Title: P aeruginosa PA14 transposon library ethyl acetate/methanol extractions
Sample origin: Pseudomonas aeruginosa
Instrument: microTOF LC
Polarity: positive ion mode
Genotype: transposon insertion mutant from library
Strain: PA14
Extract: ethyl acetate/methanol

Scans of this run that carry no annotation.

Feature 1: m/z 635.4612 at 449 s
Peak m/z	Relative intensity
509.3123	100
632.4596	91
364.2528	88
411.4041	85
572.3716	68
311.2851	65
592.5228	62
308.2784	59

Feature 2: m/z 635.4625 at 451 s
Peak m/z	Relative intensity
549.6071	100
309.2645	66
510.3221	59
272.2005	55
570.3612	52
112.0828	50
509.3246	50
633.4489	50
473.1226	45
397.2806	43

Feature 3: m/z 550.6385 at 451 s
Peak m/z	Relative intensity
298.3498	100
296.2008	64
547.4211	62
269.2012	56
511.4269	51
417.2560	47
548.4272	47
449.3464	42

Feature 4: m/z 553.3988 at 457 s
Peak m/z	Relative intensity
313.1849	100
550.6270	80
551.6285	29
314.1926	21
298.3459	16
553.4023	12
356.6667	7
288.1971	7
108.0775	6
263.1892	6
286.1769	6
315.1794	6
296.3333	5
354.1912	5
122.1025	5
468.4493	4
316.1410	4
507.3572	4

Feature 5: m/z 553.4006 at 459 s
Peak m/z	Relative intensity
313.1822	100
550.6284	18
314.1864	15
551.6312	9
263.2000	7
315.1849	3
298.3523	3
312.1776	2

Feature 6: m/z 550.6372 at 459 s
Peak m/z	Relative intensity
313.1827	100
298.3481	7
263.2048	7
314.1888	6
312.1826	3
286.1822	3

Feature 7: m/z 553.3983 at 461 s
Peak m/z	Relative intensity
550.6238	100
313.1815	58
551.6308	42
298.3472	18
553.3940	17
314.1772	14
263.2024	8
286.1837	7
551.4221	5
271.1816	5
312.1635	5
478.4479	5
270.1853	4
299.3419	4
510.4908	4
297.3320	4
266.2914	3
397.2936	3

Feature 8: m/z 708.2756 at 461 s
Peak m/z	Relative intensity
667.2356	100
668.2425	54
669.2321	36
651.2054	18
383.0859	17
317.0391	11
670.2400	10
333.0427	9
299.0301	8
652.2175	8
595.1240	7
611.1678	7
399.0843	6
671.2031	6
415.0956	5
417.1230	5
685.2377	5
301.0331	5

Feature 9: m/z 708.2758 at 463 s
Peak m/z	Relative intensity
667.2283	100
669.2313	29
668.2399	25
333.0677	13
316.0570	12
317.0525	12
651.2166	11
299.0259	9
260.2198	9
227.1256	9
613.9214	9
685.2670	9
667.7604	8
590.2587	8
433.1520	8
445.0586	8
529.0746	8
635.1865	8

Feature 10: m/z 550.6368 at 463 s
Peak m/z	Relative intensity
286.1862	100
298.3471	79
299.3426	53
280.1547	51
300.3390	37
314.2040	32
242.1500	29
494.2739	29
548.4255	26
270.1738	25
548.6047	25
547.4280	24
313.1717	21

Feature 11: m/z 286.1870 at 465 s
Peak m/z	Relative intensity
186.0528	100
175.0622	34
188.0737	24
202.0866	23
174.0487	19
130.0666	17
146.0495	16
160.0424	15
177.0929	12
184.0735	12
200.0679	12
176.0680	11
187.0603	10
199.1133	10
284.2018	10

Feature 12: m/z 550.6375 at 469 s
Peak m/z	Relative intensity
298.3442	100
149.1548	65
507.3685	48
271.1805	45
100.1121	44
547.8584	41
548.4025	39
511.4254	36
297.3418	35
339.2706	33
547.3960	30
296.3315	29
357.1944	29
529.3972	29

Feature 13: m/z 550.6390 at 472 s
Peak m/z	Relative intensity
547.3524	100
316.1851	91
289.0045	80
270.1953	74
296.3321	69
298.3435	69
379.1587	69
268.1770	54

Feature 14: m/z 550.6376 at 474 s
Peak m/z	Relative intensity
298.3447	100
447.3626	67
497.3556	59
270.1958	55
420.2824	49
299.3577	47
385.3905	47
499.4474	45
511.3840	45
286.1729	43
296.3488	43

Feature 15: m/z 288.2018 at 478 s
Peak m/z	Relative intensity
286.1829	100
175.0652	87
186.0606	40
188.0713	25
187.0524	20
147.0706	16
176.0688	13
240.1416	13
159.0608	13
200.0736	12
198.0812	11
193.0805	11
162.0572	10
121.0480	9
146.0655	9
268.2609	9
268.1747	8

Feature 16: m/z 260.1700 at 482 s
Peak m/z	Relative intensity
175.0647	100
188.0697	61
189.0824	44
176.0679	34
258.1465	23
93.0536	20
187.0602	16

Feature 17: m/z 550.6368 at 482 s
Peak m/z	Relative intensity
298.3455	100
315.3118	32
379.1450	32
213.1586	30
507.4955	29
511.3958	29
388.3976	25
548.4844	22
422.3606	21

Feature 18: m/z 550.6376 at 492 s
Peak m/z	Relative intensity
298.3533	100
299.3462	79
296.3302	61
274.1475	60
149.1308	58
190.1145	54
271.2109	51
355.2800	51
547.8262	47
271.1164	39
507.2801	39
226.9517	37
282.2805	35

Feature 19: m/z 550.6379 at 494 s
Peak m/z	Relative intensity
296.3307	100
298.3419	67
548.4838	62
482.2587	58
356.2664	53
479.4632	53
369.6971	49
122.0944	47
299.3669	42

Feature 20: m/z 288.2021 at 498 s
Peak m/z	Relative intensity
286.1791	100
186.0572	76
188.0643	34
228.7423	32
146.0650	27
273.1928	26
180.0742	25
154.0677	21
189.0796	21
187.0575	18
175.0680	17
123.1039	16

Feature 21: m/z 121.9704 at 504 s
Peak m/z	Relative intensity
107.0722	100
106.0658	33

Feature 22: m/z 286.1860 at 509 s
Peak m/z	Relative intensity
286.1833	100
175.0607	70
186.0559	57
188.0727	15
284.3364	15
202.0839	12
146.0597	11
214.1282	8
147.0684	8
284.1839	7
158.0652	7
172.0764	7
227.0876	7
240.1352	7
176.0609	6
174.0577	6
184.1085	6
160.0669	6

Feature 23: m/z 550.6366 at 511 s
Peak m/z	Relative intensity
298.3539	100
189.0542	59
340.0709	56
509.3540	46
286.1731	44
548.5175	41
208.9282	39
239.0908	39
296.3218	34
299.3420	34
381.0485	34
467.4283	34
243.0048	32
252.8704	32
207.1080	30

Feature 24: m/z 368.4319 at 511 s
Peak m/z	Relative intensity
284.2999	100
173.0960	80
324.3318	70
256.1855	67
